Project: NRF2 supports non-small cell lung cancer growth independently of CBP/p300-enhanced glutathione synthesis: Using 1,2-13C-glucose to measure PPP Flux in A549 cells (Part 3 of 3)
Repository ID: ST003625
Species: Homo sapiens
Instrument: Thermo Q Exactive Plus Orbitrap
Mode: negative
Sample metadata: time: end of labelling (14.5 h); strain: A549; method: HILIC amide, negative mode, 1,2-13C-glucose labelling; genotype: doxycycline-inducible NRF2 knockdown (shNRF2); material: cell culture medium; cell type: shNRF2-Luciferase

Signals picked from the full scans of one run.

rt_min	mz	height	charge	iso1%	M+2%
1.04	255.196	1.3e5	-	-	-
1.04	443.036	1.2e5	-	-	-
1.04	408.224	1.2e5	-	-	-
1.04	171.873	1.2e5	-	-	-
1.04	341.160	8.4e4	-	-	-
1.04	169.873	8.1e4	-	-	-
1.04	327.181	7.1e4	-	-	-
1.04	393.035	7.1e4	-	-	-
1.05	119.016	1.1e6	-	-	-
1.05	380.033	9.2e5	1	22	13
1.05	159.065	5.3e5	-	-	-
1.05	135.044	3.9e5	-	-	-
1.05	249.097	3.7e5	-	-	-
1.05	144.044	3.5e5	-	-	-
1.05	242.038	3.0e5	-	-	-
1.05	248.080	3.0e5	-	-	-
1.05	353.014	3.0e5	1	31	45
1.05	84.950	2.4e5	-	-	-
1.05	253.144	2.4e5	-	-	-
1.05	150.001	2.1e5	-	-	-
1.05	248.952	1.6e5	-	-	-
1.05	301.006	1.5e5	-	-	-
1.05	136.015	1.3e5	-	-	-
1.05	277.016	1.0e5	-	-	-
1.05	286.912	9.2e4	-	-	-
1.05	116.970	6.9e4	-	-	-
1.05	151.039	8.6e5	1	9	-
1.05	82.953	5.6e5	-	-	-
1.05	315.229	3.4e5	1	19	-
1.05	209.969	2.6e5	-	-	-
1.05	456.031	1.6e5	-	-	-
1.05	171.011	1.6e5	-	-	-
1.05	125.990	1.3e5	-	-	-
1.05	318.204	9.5e4	-	-	-
1.05	298.956	7.9e4	-	-	-
1.05	172.142	7.6e4	-	-	-
1.05	497.168	7.5e4	-	-	-
1.05	356.172	3.4e5	-	-	-
1.05	236.105	1.3e5	-	-	-
1.05	116.079	7.9e4	-	-	-
1.06	248.960	7.4e5	-	-	-
1.06	195.905	2.0e5	-	-	-
1.06	132.922	1.1e5	-	-	-
1.06	255.087	9.9e4	-	-	-
1.06	256.961	8.1e4	-	-	-
1.06	282.252	7.4e4	-	-	-
1.06	329.153	7.4e4	-	-	-
1.06	248.846	5.3e5	-	-	-
1.06	383.176	2.4e5	-	-	-
1.06	210.931	2.0e5	-	-	-
1.06	385.173	1.8e5	-	-	-
1.06	180.033	1.6e5	-	-	-
1.06	221.154	1.2e5	-	-	-
1.06	173.003	1.1e5	-	-	-
1.06	532.029	1.0e5	-	-	-
1.06	449.150	9.0e4	-	-	-
1.06	441.301	7.2e4	-	-	-
1.06	94.029	7.1e4	-	-	-
1.07	194.905	1.1e6	-	-	-
1.07	171.138	5.4e5	-	-	-
1.07	311.223	2.3e5	-	-	-
1.07	446.172	2.1e5	-	-	-
1.07	167.931	1.1e5	-	-	-
1.07	164.034	1.1e5	-	-	-
1.07	208.072	7.2e4	-	-	-
1.07	271.228	5.4e5	1	17	-
1.07	180.102	1.9e5	-	-	-
1.07	119.975	1.8e5	-	-	-
1.07	160.935	1.5e5	-	-	-
1.07	357.175	9.1e4	-	-	-
1.07	257.176	8.7e4	-	-	-
1.08	347.200	2.8e5	1	24	28
1.08	119.946	2.3e5	-	-	-
1.08	241.181	1.9e5	-	-	-
1.08	227.165	1.7e5	-	-	-
1.08	248.998	1.1e5	-	-	-
1.08	116.971	8.4e4	-	-	-
1.08	384.180	7.2e4	-	-	-
1.08	272.883	1.6e5	-	-	-
1.08	158.126	1.1e5	-	-	-
1.08	339.200	9.3e4	-	-	-
1.08	229.144	9.0e4	-	-	-
1.08	136.039	7.2e4	-	-	-
1.09	313.931	2.1e5	-	-	-
1.09	137.035	7.5e4	-	-	-
1.09	116.933	2.2e5	-	-	-
1.09	182.045	1.6e5	-	-	-
1.09	267.160	1.6e5	-	-	-
1.10	119.016	1.0e6	-	-	-
1.10	171.831	1.1e5	-	-	-
1.10	346.260	8.3e4	-	-	-
1.10	478.230	7.3e4	-	-	-
1.10	349.202	7.1e4	-	-	-
1.10	194.855	2.8e5	-	-	-
1.10	110.975	1.8e5	-	-	-
1.11	337.906	5.8e5	-	-	-
1.11	196.853	2.6e5	-	-	-
1.11	415.234	1.3e5	-	-	-
1.11	198.850	1.1e5	-	-	-
1.11	113.060	7.8e4	-	-	-
1.11	195.855	7.7e4	-	-	-
1.11	283.191	7.0e4	-	-	-
1.11	148.969	1.2e5	-	-	-
1.11	201.906	7.1e4	-	-	-
1.12	231.943	2.0e5	-	-	-
1.12	221.082	1.4e5	-	-	-
1.12	213.883	1.0e5	-	-	-
1.12	348.870	1.0e5	-	-	-
1.12	197.852	9.4e4	-	-	-
1.12	383.881	4.8e5	-	-	-
1.12	136.891	4.7e5	-	-	-
1.12	129.990	3.6e5	-	-	-
1.12	62.243	3.0e5	-	-	-
1.12	143.990	2.0e5	-	-	-
1.12	162.939	1.8e5	-	-	-
1.12	200.129	1.7e5	-	-	-
1.12	155.107	1.4e5	-	-	-
1.12	219.977	1.4e5	-	-	-
1.12	159.918	1.4e5	-	-	-
1.12	159.886	1.1e5	-	-	-
1.12	401.899	8.6e4	-	-	-
1.12	365.981	7.0e4	-	-	-
1.12	243.899	1.0e6	-	-	-
1.12	381.882	5.3e5	-	-	-
1.12	259.166	5.1e5	1	17	-
1.12	115.920	3.1e5	-	-	-
1.12	63.991	2.1e5	-	-	-
1.12	199.145	1.7e5	-	-	-
1.12	250.892	1.3e5	-	-	-
1.12	287.198	1.1e5	-	-	-
1.12	604.851	1.1e5	-	-	-
1.12	229.919	1.0e5	-	-	-
1.12	163.911	8.4e4	-	-	-
1.12	210.945	8.1e4	-	-	-
1.12	395.882	8.1e4	-	-	-
1.13	353.049	6.9e5	1	23	-
1.13	221.874	6.4e5	-	-	-
1.13	245.895	4.1e5	-	-	-
1.13	135.894	1.9e5	-	-	-
1.13	378.250	1.4e5	-	-	-
1.13	606.851	1.2e5	-	-	-
1.13	281.983	9.2e4	-	-	-
1.13	132.899	8.7e4	-	-	-
1.13	313.239	8.6e4	-	-	-
1.13	227.930	7.8e4	-	-	-
1.13	119.016	1.0e6	-	-	-
1.13	315.254	6.2e5	1	22	-
1.13	240.902	3.6e5	-	-	-
1.13	162.913	3.4e5	-	-	-
1.13	392.847	2.2e5	-	-	-
1.13	562.874	1.3e5	-	-	-
1.13	245.150	1.2e5	-	-	-
1.13	62.984	9.2e4	-	-	-
1.13	277.111	7.0e4	-	-	-
1.14	401.088	4.0e5	1	23	-
1.14	223.872	4.0e5	-	-	-
1.14	560.876	2.7e5	-	-	-
1.14	146.907	1.6e5	-	-	-
1.14	464.083	1.4e5	-	-	-
1.14	169.086	1.2e5	-	-	-
1.14	256.192	1.2e5	-	-	-
1.14	151.039	8.9e4	-	-	-
1.14	316.921	8.8e4	-	-	-
1.14	329.099	7.9e4	-	-	-
1.14	332.895	7.7e4	-	-	-
1.14	348.899	7.4e4	-	-	-
1.14	211.097	1.5e5	-	-	-
1.14	302.985	1.0e5	-	-	-
1.15	458.010	3.3e5	1	30	13
1.15	213.149	2.1e5	-	-	-
1.15	387.254	1.5e5	-	-	-
1.15	253.144	1.4e5	-	-	-
1.15	270.171	7.4e4	-	-	-
1.15	136.862	7.1e4	-	-	-
1.15	222.952	7.0e4	-	-	-
1.15	134.894	1.2e6	-	-	-
1.15	248.847	5.3e5	-	-	-
1.15	242.007	2.9e5	-	-	-
1.15	227.004	2.0e5	-	-	-
1.15	122.024	1.4e5	-	-	-
1.15	308.011	8.4e4	-	-	-
1.15	332.029	8.2e4	-	-	-
1.15	243.196	7.8e4	-	-	-
1.15	211.134	7.1e4	-	-	-
1.15	209.118	1.1e6	1	16	-
1.15	143.107	8.9e5	1	10	-
1.15	306.014	8.6e5	-	-	-
1.15	226.006	2.5e5	-	-	-
1.16	119.016	9.7e5	-	-	-
1.16	167.019	2.2e5	-	-	-
1.16	239.032	1.2e5	-	-	-
1.16	147.962	1.0e5	-	-	-
1.16	303.039	9.5e4	-	-	-
1.16	169.833	2.3e5	-	-	-
1.16	167.836	2.1e5	-	-	-
1.16	243.018	1.6e5	-	-	-
1.16	307.013	1.6e5	-	-	-
1.16	382.012	1.4e5	-	-	-
1.16	112.039	8.4e4	-	-	-
1.16	227.041	7.6e4	-	-	-
